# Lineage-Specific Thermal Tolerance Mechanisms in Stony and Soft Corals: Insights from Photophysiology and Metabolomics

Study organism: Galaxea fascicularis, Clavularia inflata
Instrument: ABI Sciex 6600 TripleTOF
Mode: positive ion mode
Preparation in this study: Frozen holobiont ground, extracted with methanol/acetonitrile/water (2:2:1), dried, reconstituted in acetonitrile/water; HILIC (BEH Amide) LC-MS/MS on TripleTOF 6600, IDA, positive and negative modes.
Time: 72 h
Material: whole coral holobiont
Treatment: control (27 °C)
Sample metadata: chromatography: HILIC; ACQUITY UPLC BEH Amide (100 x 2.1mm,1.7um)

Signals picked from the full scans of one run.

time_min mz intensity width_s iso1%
4.62 340.988 1.6e6 22 -
4.62 266.053 1.5e6 23 -
4.63 167.048 1.5e7 77 8
4.63 105.104 5.3e6 10 -
4.63 267.049 1.7e6 20 -
4.63 185.059 1.3e6 29 -
4.63 298.978 1.3e6 23 29
4.63 283.000 1.3e6 21 -
4.64 98.071 4.5e6 9 -
4.64 300.024 3.4e6 22 -
4.64 440.003 2.1e6 22 -
4.66 179.005 1.2e7 3 -
4.66 242.087 4.3e6 3 -
4.66 258.065 3.5e6 3 -
4.66 263.196 2.7e6 3 -
4.66 283.114 1.1e6 3 -
4.67 182.079 5.2e6 3 -
4.67 142.086 3.7e6 4 -
4.67 86.097 1.3e6 15 -
4.67 104.119 1.3e6 8 -
4.68 158.118 1.5e7 3 -
4.68 383.145 1.3e7 3 -
4.68 554.234 1.3e7 3 29
4.68 415.171 1.2e7 3 15
4.68 397.160 1.2e7 3 20
4.68 549.219 1.0e7 3 27
4.68 297.185 9.1e6 3 19
4.68 429.187 7.7e6 3 -
4.68 790.314 7.6e6 3 42
4.68 384.176 6.6e6 3 11
4.68 400.171 6.1e6 3 -
4.68 804.329 5.9e6 3 45
4.68 198.079 4.7e6 3 -
4.68 508.192 4.6e6 3 -
4.68 522.208 4.3e6 3 -
4.68 351.118 3.8e6 5 -
4.68 410.232 3.5e6 3 -
4.68 433.182 3.3e6 3 22
4.68 414.187 3.1e6 3 -
4.68 315.195 3.1e6 3 -
4.68 447.197 3.0e6 3 -
4.68 633.240 2.7e6 3 -
4.68 282.191 2.6e6 4 -
4.68 535.203 2.5e6 3 -
4.68 647.257 2.4e6 5 -
4.68 299.201 2.3e6 3 -
4.68 651.250 2.2e6 4 -
4.68 660.251 1.9e6 2 -
4.68 701.264 1.9e6 2 -
4.68 558.229 1.8e6 3 -
4.68 525.219 1.8e6 6 -
4.68 428.243 1.8e6 3 -
4.68 579.306 1.7e6 5 -
4.68 423.137 1.6e6 3 -
4.68 654.251 1.6e6 4 -
4.68 572.245 1.5e6 3 -
4.68 298.995 1.4e6 12 -
4.68 562.201 1.3e6 3 -
4.68 412.249 1.2e6 5 -
4.68 401.155 1.1e6 3 -
4.68 505.290 1.1e6 3 -
4.69 104.103 5.6e6 8 -
4.69 99.055 4.3e6 8 -
4.69 98.096 1.6e6 5 -
4.70 272.197 3.6e6 3 -
4.72 200.026 1.8e6 47 -
4.72 239.019 1.3e6 31 -
4.73 115.087 3.5e6 3 -
4.74 148.097 4.0e6 7 -
4.75 184.058 1.1e6 10 -
4.76 405.150 1.6e6 5 -
4.78 118.086 6.6e6 11 -
4.78 221.124 2.8e6 4 -
4.78 82.065 1.4e6 9 -
4.78 272.164 1.1e6 3 -
4.79 115.087 7.5e6 5 -
4.79 83.060 6.2e6 8 -
4.79 126.077 5.1e6 7 -
4.79 204.123 3.9e6 3 -
4.79 177.066 1.4e6 7 -
4.79 192.123 1.4e6 7 -
4.79 144.066 1.3e6 5 -
4.79 220.129 1.1e6 5 -
4.80 99.055 4.3e6 10 -
4.80 169.061 1.1e6 3 -
4.82 219.145 4.1e6 3 -
4.82 398.374 1.7e6 11 -
4.82 201.123 1.6e6 4 -
4.84 155.129 3.1e6 4 -
4.84 190.107 3.1e6 3 -
4.84 160.072 2.8e6 3 -
4.84 161.109 2.3e6 4 -
4.86 500.245 1.6e7 3 36
4.86 183.082 8.5e6 14 -
4.86 413.176 4.6e6 3 -
4.86 199.056 1.6e6 7 -
4.87 299.091 3.6e6 8 -
4.88 114.091 1.6e7 3 -
4.88 417.154 1.0e7 6 -
4.88 497.249 6.3e6 4 -
4.88 417.705 5.0e6 4 -
4.88 142.086 3.6e6 5 -
4.88 659.344 3.0e6 6 -
4.89 401.177 1.3e7 6 28
4.89 102.055 9.2e6 11 -
4.89 409.716 8.1e6 6 56
4.89 283.114 5.2e6 7 -
4.89 576.793 5.0e6 5 49
4.89 260.098 5.0e6 5 -
4.89 560.266 4.6e6 5 -
4.89 489.260 4.1e6 5 82
4.89 648.350 4.0e6 3 65
4.89 796.455 3.9e6 3 -
4.89 637.366 3.9e6 3 -
4.89 251.625 3.9e6 4 -
4.89 276.075 2.1e6 6 -
4.89 75.052 1.4e6 5 -
4.90 258.065 1.3e7 7 -
4.90 333.202 1.1e7 5 24
4.90 100.076 9.4e6 9 -
4.90 79.797 2.1e6 6 -
4.90 429.154 2.0e6 5 -
4.91 355.183 3.2e6 5 -
4.91 569.306 2.9e6 3 -
4.91 182.074 2.0e6 8 -
4.93 357.142 1.0e7 10 16
4.94 343.174 5.0e6 12 -
4.94 303.191 2.8e6 8 -
4.95 94.065 1.5e6 10 -
4.95 383.145 1.2e6 13 -
4.97 160.113 6.7e6 11 -
4.97 155.129 2.4e6 6 -
4.97 96.081 1.9e6 13 -
4.97 196.133 1.8e6 7 -
4.98 160.078 4.6e6 5 -
4.98 113.107 3.0e6 7 -
4.98 112.076 2.9e6 15 -
4.98 132.102 2.1e6 14 -
4.98 145.105 1.5e6 9 -
4.99 156.113 7.4e6 6 -
4.99 297.185 2.2e6 8 -
4.99 218.150 1.6e6 7 -
4.99 549.219 1.5e6 10 -
4.99 152.082 1.3e6 11 -
5.00 228.072 4.5e6 5 -
5.00 244.049 3.6e6 5 -
5.00 174.136 3.6e6 5 -
5.00 160.118 3.0e6 9 -
5.00 111.092 2.3e6 7 -
5.00 111.055 2.0e6 9 -
5.00 343.148 1.4e6 5 -
5.01 128.071 6.8e6 9 -
5.01 172.097 2.2e6 3 -
5.01 164.093 1.4e6 12 -
5.02 124.087 4.4e6 33 -
5.02 410.276 2.9e6 5 43
5.02 147.078 2.8e6 7 -
5.02 168.063 1.8e6 2 -
5.02 250.053 1.7e6 8 -
5.02 269.098 1.4e6 6 -
5.02 185.082 1.1e6 8 -
5.04 115.087 1.3e7 10 -
5.04 277.089 9.2e6 4 -
5.04 318.116 7.4e6 3 -
5.04 679.282 6.4e6 12 -
5.04 665.267 6.2e6 12 37
5.04 540.219 4.0e6 12 32
5.04 212.128 1.7e6 3 -
5.04 285.144 1.4e6 9 -
5.05 85.029 1.3e7 3 -
5.05 554.234 3.0e6 13 32
5.05 145.049 3.0e6 3 -
5.05 205.120 2.9e6 3 -
5.05 146.071 2.2e6 8 -
5.06 361.160 3.0e6 5 -
5.06 402.260 2.7e6 4 -
5.06 423.308 2.6e6 6 -
5.06 325.131 2.5e6 8 -
5.06 429.186 2.4e6 8 -
5.06 190.108 2.2e6 6 -
5.06 397.161 1.3e6 12 -
5.07 244.167 6.7e6 5 -
5.07 274.103 5.7e6 7 -
5.07 146.075 3.7e6 9 -
5.07 192.079 2.6e6 3 -
5.07 163.073 1.7e6 8 -
5.08 126.077 6.1e6 9 -
5.08 680.285 2.2e6 11 -
5.08 273.144 1.5e6 3 -
5.08 392.065 1.1e6 7 -
5.08 73.076 1.1e6 9 -
5.09 118.086 6.2e6 9 -
5.09 130.086 4.1e6 5 -
5.09 180.077 3.7e6 3 -
5.09 398.374 3.1e6 9 -
5.09 113.071 1.9e6 11 -
5.09 244.129 1.5e6 6 -
5.09 188.093 1.5e6 10 -
5.09 137.082 1.4e6 10 -
5.09 433.181 1.2e6 5 -
